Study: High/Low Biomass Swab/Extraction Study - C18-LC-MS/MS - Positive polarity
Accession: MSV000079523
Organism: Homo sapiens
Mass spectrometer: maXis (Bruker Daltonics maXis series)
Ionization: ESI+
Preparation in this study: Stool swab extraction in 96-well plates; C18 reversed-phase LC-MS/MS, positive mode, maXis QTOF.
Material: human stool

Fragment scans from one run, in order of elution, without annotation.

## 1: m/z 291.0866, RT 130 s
    267.040:729
    266.996:868
    253.047:467
    251.082:467
    215.066:561
    209.078:591
    207.069:620
    171.129:496
    139.039:999
    90.984:496

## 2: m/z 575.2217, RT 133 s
    415.163:363
    409.117:298
    407.053:363
    365.136:852
    339.134:345
    338.107:489
    337.105:999
    299.047:291
    261.107:650
    259.056:464

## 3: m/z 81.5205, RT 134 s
    79.069:111
    79.019:999

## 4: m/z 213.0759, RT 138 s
    213.078:999
    168.065:413
    167.069:408
    163.036:830
    155.070:488
    140.049:460
    130.085:389
    125.987:422
    105.035:417
    95.047:483

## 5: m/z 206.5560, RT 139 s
    197.012:602
    189.086:625
    186.072:450
    183.076:465
    161.998:442
    161.071:663
    151.039:999
    148.038:450
    100.076:420
    95.084:473

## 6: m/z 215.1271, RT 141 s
    215.125:999
    199.099:328
    199.064:308
    196.138:264
    167.073:280
    143.110:280
    140.052:264
    137.058:288
    101.003:260
    93.078:268

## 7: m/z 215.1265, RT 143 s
    215.129:999
    201.072:153
    183.060:182
    181.086:356
    170.041:201
    163.088:182
    139.074:270
    133.103:175
    129.092:160
    122.030:153

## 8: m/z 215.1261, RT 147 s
    215.127:999
    197.123:150
    181.048:153
    179.071:285
    178.064:153
    174.041:148
    146.096:157
    125.035:162
    123.080:155
    99.045:160

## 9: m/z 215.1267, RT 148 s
    215.127:999
    197.008:148
    194.982:150
    191.048:162
    172.138:137
    157.051:148
    154.080:146
    139.079:256
    105.035:231
    102.054:242

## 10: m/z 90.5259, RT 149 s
    90.526:427
    88.022:999
    81.521:548
    79.020:564

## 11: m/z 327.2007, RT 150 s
    327.198:840
    325.159:999
    309.170:585
    243.055:509
    232.076:477
    224.086:471
    133.084:859
    125.064:433
    121.065:471
    114.960:445

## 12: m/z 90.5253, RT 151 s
    88.024:999
    79.018:565

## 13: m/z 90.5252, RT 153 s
    90.526:325
    88.022:999
    87.499:267
    79.016:604

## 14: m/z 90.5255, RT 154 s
    88.175:80
    88.025:999
    80.164:134
    79.020:174

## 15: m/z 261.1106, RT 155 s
    261.110:999
    243.130:114
    225.119:114
    202.974:96
    197.056:119
    184.054:91
    167.106:104
    151.074:89
    123.080:121
    95.082:90

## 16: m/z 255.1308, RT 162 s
    255.131:407
    239.154:187
    237.150:255
    198.084:144
    197.080:202
    196.105:142
    195.100:999
    172.097:257
    111.079:204
    95.049:197

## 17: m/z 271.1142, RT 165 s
    271.116:999
    269.143:177
    249.059:186
    238.152:177
    234.110:173
    231.050:260
    193.060:188
    189.090:232
    175.075:190
    99.080:186

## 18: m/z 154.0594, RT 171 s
    154.060:999
    151.037:261
    142.052:254
    127.037:416
    125.056:231
    123.046:165
    121.046:203
    109.100:249
    104.047:192
    88.020:149

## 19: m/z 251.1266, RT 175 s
    251.126:999
    239.039:149
    238.063:186
    229.090:193
    223.792:142
    195.096:142
    175.134:153
    173.055:139
    171.092:142
    149.070:146

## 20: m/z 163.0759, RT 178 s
    163.077:999
    161.078:264
    160.077:537
    149.045:280
    147.011:253
    142.053:253
    139.983:291
    130.022:260
    105.035:781
    89.064:264

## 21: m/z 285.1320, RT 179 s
    285.132:999
    259.085:390
    251.090:323
    230.063:336
    216.105:336
    187.978:319
    143.111:319
    125.100:332
    123.084:353
    83.052:386

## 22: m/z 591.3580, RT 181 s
    591.359:999
    588.337:401
    365.134:539
    309.195:450
    267.162:620
    221.141:410
    211.078:424
    197.080:384
    133.083:419
    89.059:433

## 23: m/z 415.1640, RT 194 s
    415.164:999
    263.081:566
    245.070:892
    227.058:647
    220.036:213
    210.057:192
    209.119:222
    209.048:423
    176.057:233
    173.060:184

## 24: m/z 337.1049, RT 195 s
    337.105:999
    335.185:275
    318.203:241
    301.172:98
    300.197:75
    244.112:71
    209.120:82
    193.082:74
    183.098:84
    179.109:134

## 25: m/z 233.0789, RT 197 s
    233.078:999
    217.106:141
    215.131:124
    173.104:189
    172.100:202
    161.086:117
    153.055:135
    89.051:133
    88.052:107
    87.047:174

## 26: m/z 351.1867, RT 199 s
    351.184:999
    333.182:156
    267.163:149
    267.090:110
    258.092:130
    230.072:327
    211.096:127
    209.044:116
    147.045:112
    121.041:178

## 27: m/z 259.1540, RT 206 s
    259.157:936
    251.137:426
    243.156:967
    241.146:471
    187.132:999
    186.113:967
    177.097:452
    136.076:433
    101.059:452
    97.101:452

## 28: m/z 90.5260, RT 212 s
    88.063:74
    88.024:445
    86.026:308
    79.019:999

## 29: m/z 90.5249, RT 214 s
    89.019:518
    88.212:285
    88.022:999
    79.024:781

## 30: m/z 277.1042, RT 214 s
    277.108:999
    267.086:115
    231.056:146
    197.120:138
    193.115:110
    179.082:99
    165.067:105
    154.122:107
    109.069:99
    105.035:118

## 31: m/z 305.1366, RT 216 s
    305.137:999
    285.131:200
    283.060:335
    277.102:270
    259.149:203
    212.943:205
    165.069:245
    157.054:197
    123.042:332
    105.035:307

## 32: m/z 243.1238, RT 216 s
    243.120:707
    225.114:532
    219.076:700
    214.081:649
    209.091:532
    207.103:824
    204.089:591
    198.188:554
    161.095:605
    99.082:999

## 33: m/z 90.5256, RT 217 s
    90.528:535
    88.025:999
    83.707:134
    79.521:598
    79.017:544
    76.985:45

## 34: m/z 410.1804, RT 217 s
    410.182:999
    408.219:302
    392.169:284
    387.124:305
    234.087:284
    223.099:417
    210.121:309
    209.112:482
    152.041:295
    142.049:259

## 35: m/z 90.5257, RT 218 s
    88.523:451
    88.024:999
    81.523:406
    79.017:796
    78.499:496
    78.454:300

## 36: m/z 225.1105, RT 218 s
    225.108:999
    217.094:257
    209.118:389
    203.017:267
    196.080:254
    173.085:241
    153.090:247
    127.075:498
    110.043:237
    109.099:293

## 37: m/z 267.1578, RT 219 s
    267.158:999
    227.285:142
    209.118:187
    205.130:152
    152.078:165
    149.060:189
    143.108:132
    123.045:144
    105.034:132
    91.056:152

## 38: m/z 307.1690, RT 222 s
    305.213:838
    305.154:999
    291.197:827
    291.158:949
    283.050:838
    279.177:737
    261.208:817
    173.096:999
    163.113:777
    107.052:939

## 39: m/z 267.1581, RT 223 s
    267.156:999
    225.079:159
    201.042:159
    195.135:166
    191.103:186
    171.121:159
    155.074:161
    149.065:244
    146.109:171
    109.104:166

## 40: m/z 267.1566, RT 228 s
    267.158:999
    249.153:298
    243.123:148
    226.112:171
    216.082:141
    211.061:141
    209.116:152
    207.019:182
    183.111:171
    125.099:152

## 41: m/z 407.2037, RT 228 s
    407.203:999
    405.249:115
    390.198:132
    373.187:129
    365.139:126
    349.026:123
    251.123:112
    235.131:144
    233.074:139
    195.106:112

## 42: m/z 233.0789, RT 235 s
    233.077:999
    228.101:88
    219.032:79
    191.131:77
    176.080:75
    172.095:381
    172.072:84
    144.059:75
    139.058:82
    87.044:90

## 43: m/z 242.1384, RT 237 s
    227.105:447
    224.129:588
    209.096:447
    209.059:441
    207.147:429
    173.120:999
    173.093:441
    162.124:588
    155.108:962
    137.098:705

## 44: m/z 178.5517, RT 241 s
    173.085:149
    173.047:196
    167.042:136
    166.056:430
    157.051:379
    151.026:153
    149.969:113
    133.021:143
    115.008:134
    105.033:999

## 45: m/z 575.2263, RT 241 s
    573.306:65
    365.135:134
    339.107:76
    338.108:368
    337.104:999
    336.185:139
    335.185:153
    261.112:415
    201.132:62
    137.054:77

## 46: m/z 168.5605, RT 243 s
    167.043:446
    166.065:333
    158.042:392
    157.049:500
    156.071:322
    155.067:473
    151.074:328
    115.050:403
    105.033:999
    77.037:338

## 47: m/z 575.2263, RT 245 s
    573.330:103
    365.136:101
    358.082:89
    340.067:106
    338.108:208
    337.104:999
    262.107:166
    261.108:791
    245.138:89
    223.134:101

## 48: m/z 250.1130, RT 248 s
    250.113:999
    240.084:130
    239.125:159
    239.077:141
    222.069:142
    209.056:117
    164.034:128
    163.082:106
    105.034:344
    100.009:112

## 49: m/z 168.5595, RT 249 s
    166.053:109
    158.042:102
    157.050:206
    146.977:87
    125.073:97
    115.006:109
    106.036:202
    105.059:95
    105.033:999
    95.090:83

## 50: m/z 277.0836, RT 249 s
    258.096:999
    222.153:580
    193.118:508
    189.061:562
    163.085:544
    160.990:508
    135.121:580
    125.102:535
    123.080:562
    106.038:553

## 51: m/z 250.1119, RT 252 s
    250.112:999
    239.100:164
    229.086:279
    203.055:301
    189.096:308
    183.028:148
    163.077:332
    137.079:160
    109.100:241
    105.034:219

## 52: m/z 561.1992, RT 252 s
    515.196:430
    342.092:83
    341.090:467
    324.083:142
    323.081:999
    313.097:159
    295.084:374
    277.072:181
    197.013:151
    160.990:184

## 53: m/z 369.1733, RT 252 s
    280.108:56
    279.106:90
    261.098:101
    251.114:286
    250.114:999
    189.097:81
    178.999:77
    163.076:71
    132.100:87
    105.033:102

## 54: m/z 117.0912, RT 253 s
    117.093:999
    75.869:73

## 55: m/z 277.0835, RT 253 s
    277.085:999
    275.173:396
    258.103:627
    257.101:431
    223.848:426
    203.150:390
    197.078:414
    182.082:349
    145.099:360
    82.911:331

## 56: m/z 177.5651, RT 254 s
    174.047:297
    173.051:387
    157.016:329
    156.044:380
    151.035:290
    139.986:309
    136.073:464
    119.051:342
    109.034:380
    105.032:999

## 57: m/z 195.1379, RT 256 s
    170.973:947
    152.063:652
    149.135:704
    146.068:608
    145.065:548
    137.103:574
    135.117:834
    107.087:999
    95.084:565
    83.087:947

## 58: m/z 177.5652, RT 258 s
    175.082:423
    171.036:410
    163.077:365
    156.071:391
    154.011:442
    150.074:416
    149.063:391
    131.005:448
    115.009:403
    105.034:999

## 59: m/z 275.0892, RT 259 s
    275.090:999
    220.149:185
    211.159:146
    201.070:154
    189.127:149
    173.138:173
    161.998:151
    147.067:166
    136.069:149
    95.055:163

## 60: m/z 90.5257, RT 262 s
    88.524:221
    88.023:999
    80.287:84
    79.603:79
    79.516:212
    79.243:64
    79.019:596

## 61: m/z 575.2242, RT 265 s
    573.363:83
    573.305:107
    448.276:82
    365.135:151
    339.112:122
    338.105:131
    337.104:999
    335.185:89
    261.108:329
    227.127:107

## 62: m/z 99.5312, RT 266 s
    97.027:999
    90.007:428
    88.074:103
    88.020:468

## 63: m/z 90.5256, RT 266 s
    88.024:999
    80.412:207
    79.516:350
    79.021:485

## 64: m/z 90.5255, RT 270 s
    88.024:999
    87.981:272
    80.034:470
    79.017:500

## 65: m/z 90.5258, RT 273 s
    88.021:999
    87.001:413
    79.018:383

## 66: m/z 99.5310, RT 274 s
    97.987:340
    97.029:515
    88.113:106
    88.023:999
    82.023:371

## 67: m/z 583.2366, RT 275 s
    583.236:999
    581.353:101
    581.281:63
    524.226:64
    523.213:190
    463.195:89
    403.179:126
    365.137:78
    343.148:101
    267.153:82

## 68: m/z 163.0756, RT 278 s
    163.078:999
    150.064:78
    147.084:72
    145.063:65
    143.999:60
    139.983:124
    129.019:68
    106.037:102
    105.035:577
    90.020:85

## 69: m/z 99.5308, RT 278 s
    97.993:394
    97.054:82
    97.028:999
    82.014:401
    79.036:68

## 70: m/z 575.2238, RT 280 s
    441.210:155
    397.222:153
    381.190:226
    365.138:153
    338.108:245
    337.106:999
    290.925:135
    261.107:456
    227.123:138
    201.131:262

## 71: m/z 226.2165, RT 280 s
    226.216:999
    209.153:179
    207.139:259
    203.110:391
    194.104:236
    192.119:168
    176.095:159
    153.100:164
    149.058:162
    127.076:230

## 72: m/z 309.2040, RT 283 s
    300.690:526
    300.180:548
    293.211:638
    292.200:518
    291.190:999
    287.189:646
    183.106:504
    125.095:932
    121.096:533
    74.907:511

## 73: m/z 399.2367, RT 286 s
    399.233:609
    374.191:553
    279.236:539
    227.058:623
    213.152:999
    209.119:687
    185.137:723
    125.093:758
    102.057:503
    93.075:517

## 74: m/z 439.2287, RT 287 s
    439.231:999
    437.248:204
    343.169:185
    319.282:190
    240.230:334
    173.072:206
    151.116:187
    128.082:190
    115.080:239
    99.042:459

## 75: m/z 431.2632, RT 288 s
    431.263:825
    429.261:724
    415.227:678
    413.252:944
    373.199:999
    316.135:669
    262.105:852
    243.157:990
    213.133:798
    176.056:678

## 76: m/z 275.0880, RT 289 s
    275.089:999
    267.118:480
    259.085:519
    254.123:420
    239.122:427
    197.030:465
    191.188:473
    162.068:450
    113.092:465
    109.104:473

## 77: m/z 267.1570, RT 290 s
    267.157:999
    258.135:228
    254.110:238
    251.201:298
    251.168:341
    249.150:384
    235.125:291
    207.119:232
    203.090:238
    161.063:232

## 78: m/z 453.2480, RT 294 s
    453.242:999
    451.264:255
    451.235:180
    435.268:171
    401.304:171
    266.134:173
    262.104:161
    211.133:178
    199.096:218
    163.076:163

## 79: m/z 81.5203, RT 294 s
    79.017:999

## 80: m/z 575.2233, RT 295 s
    383.176:164
    366.140:107
    365.136:199
    338.109:199
    337.199:128
    337.106:999
    262.116:135
    261.110:457
    227.135:175
    171.102:159

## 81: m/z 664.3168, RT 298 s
    527.249:938
    467.225:948
    353.196:566
    351.214:642
    349.205:979
    347.184:632
    337.103:902
    227.142:999
    189.112:560
    97.101:550

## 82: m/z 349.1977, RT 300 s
    349.193:999
    347.207:232
    347.185:253
    331.185:293
    328.154:243
    313.171:380
    297.153:224
    273.120:214
    220.131:224
    167.142:232

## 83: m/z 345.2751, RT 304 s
    345.279:543
    242.234:179
    241.234:823
    240.232:925
    227.222:378
    226.217:999
    216.147:168
    164.078:229
    163.074:454
    105.036:276

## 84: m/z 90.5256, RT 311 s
    88.023:999
    79.017:303

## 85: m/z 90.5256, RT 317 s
    88.787:105
    88.050:150
    88.024:511
    83.201:180
    79.519:458
    79.020:999

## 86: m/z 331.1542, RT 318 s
    312.291:365
    295.280:432
    294.279:999
    276.262:351
    264.270:361
    151.096:361
    149.059:478
    148.987:662
    125.095:251
    109.046:283

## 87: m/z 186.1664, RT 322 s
    186.167:999
    177.052:201
    156.138:159
    152.061:234
    143.072:221
    128.107:169
    127.096:221
    125.098:191
    109.065:178
    100.078:175

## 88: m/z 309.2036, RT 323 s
    309.203:529
    298.182:402
    291.194:999
    273.185:602
    223.132:433
    183.172:571
    151.079:491
    123.078:491
    95.084:592
    85.062:491

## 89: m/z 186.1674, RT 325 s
    186.165:999
    181.945:199
    174.120:202
    168.149:214
    142.122:568
    140.111:199
    128.103:320
    100.076:183
    85.105:180
    83.083:183

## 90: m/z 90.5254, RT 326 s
    88.023:999
    80.097:129
    79.019:780

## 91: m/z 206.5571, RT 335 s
    204.055:239
    197.081:92
    197.013:193
    195.115:84
    195.048:793
    190.162:70
    179.002:338
    176.996:67
    160.990:398
    105.033:999

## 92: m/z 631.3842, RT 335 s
    318.293:29
    317.269:55
    315.123:115
    299.258:143
    281.247:122
    279.231:40
    263.237:47
    245.225:41
    150.063:146
    149.060:999

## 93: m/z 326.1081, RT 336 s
    326.106:980
    307.226:85
    268.267:93
    226.217:316
    207.051:106
    181.034:93
    150.062:134
    149.060:999
    128.069:84
    105.033:440

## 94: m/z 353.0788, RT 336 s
    353.077:999
    324.107:355
    314.172:415
    258.110:333
    239.138:349
    165.125:360
    163.076:617
    138.138:360
    119.046:366
    105.072:366

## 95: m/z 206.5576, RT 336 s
    204.053:253
    197.014:156
    196.048:79
    195.049:564
    185.197:70
    184.185:72
    179.002:228
    161.992:56
    160.990:177
    105.033:999

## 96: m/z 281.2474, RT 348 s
    279.250:601
    264.239:571
    263.235:736
    185.154:631
    181.163:661
    155.151:699
    149.131:849
    109.101:759
    97.101:999
    83.085:721

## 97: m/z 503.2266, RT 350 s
    501.335:200
    441.343:136
    344.278:122
    234.087:122
    221.120:159
    172.099:122
    164.080:204
    163.075:999
    117.091:242
    105.034:155

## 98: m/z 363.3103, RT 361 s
    363.315:999
    313.275:384
    283.087:333
    207.131:338
    196.130:353
    195.125:420
    177.113:394
    133.088:538
    113.133:353
    89.059:451

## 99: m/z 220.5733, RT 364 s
    218.068:123
    216.065:119
    215.025:184
    209.159:120
    209.066:683
    197.012:390
    179.001:482
    160.993:400
    106.036:228
    105.033:999

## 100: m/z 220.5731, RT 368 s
    218.069:291
    210.068:188
    209.065:716
    207.145:217
    197.050:201
    197.015:347
    179.000:525
    160.992:464
    133.073:183
    105.033:999
